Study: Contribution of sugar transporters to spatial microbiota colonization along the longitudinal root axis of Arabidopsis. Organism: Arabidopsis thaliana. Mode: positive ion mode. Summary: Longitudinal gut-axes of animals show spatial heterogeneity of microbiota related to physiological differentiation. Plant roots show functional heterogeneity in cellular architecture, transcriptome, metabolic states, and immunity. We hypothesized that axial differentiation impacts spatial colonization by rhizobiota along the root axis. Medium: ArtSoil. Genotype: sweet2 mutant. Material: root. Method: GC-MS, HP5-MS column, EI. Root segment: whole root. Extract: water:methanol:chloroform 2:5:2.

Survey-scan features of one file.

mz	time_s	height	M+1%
587.3	1026	1.1e4	46
344.1	1026	1.0e4	-
369.1	1026	9.5e3	-
239.0	1026	8.1e3	28
270.1	1026	8.0e3	-
230.1	1026	7.7e3	-
345.1	1026	7.2e3	-
407.1	1026	5.3e3	41
394.1	1026	5.3e3	41
373.1	1026	5.1e3	31
308.0	1026	3.8e3	28
432.2	1026	3.2e3	-
383.1	1026	3.0e3	35
221.0	1026	2.8e3	-
367.0	1026	2.5e3	38
371.1	1026	2.5e3	41
469.1	1026	2.0e3	-
387.1	1026	5.3e3	31
331.1	1026	2.7e3	-
209.0	1026	2.4e3	-
381.0	1026	2.0e3	-
360.1	1026	1.7e3	-
195.0	1027	2.6e3	-
102.0	1027	2.3e3	-
298.1	1027	2.0e3	-
260.0	1027	1.7e3	-
170.0	1027	1.7e3	-
115.0	1027	7.0e3	-
218.1	1027	6.3e3	-
155.0	1027	6.2e3	-
297.1	1027	5.8e3	-
210.0	1027	5.3e3	-
216.1	1027	4.8e3	-
114.0	1027	3.7e3	-
139.0	1027	3.5e3	-
188.0	1027	3.3e3	-
346.1	1027	2.9e3	-
258.1	1027	2.8e3	-
253.0	1027	2.8e3	-
141.0	1027	2.7e3	-
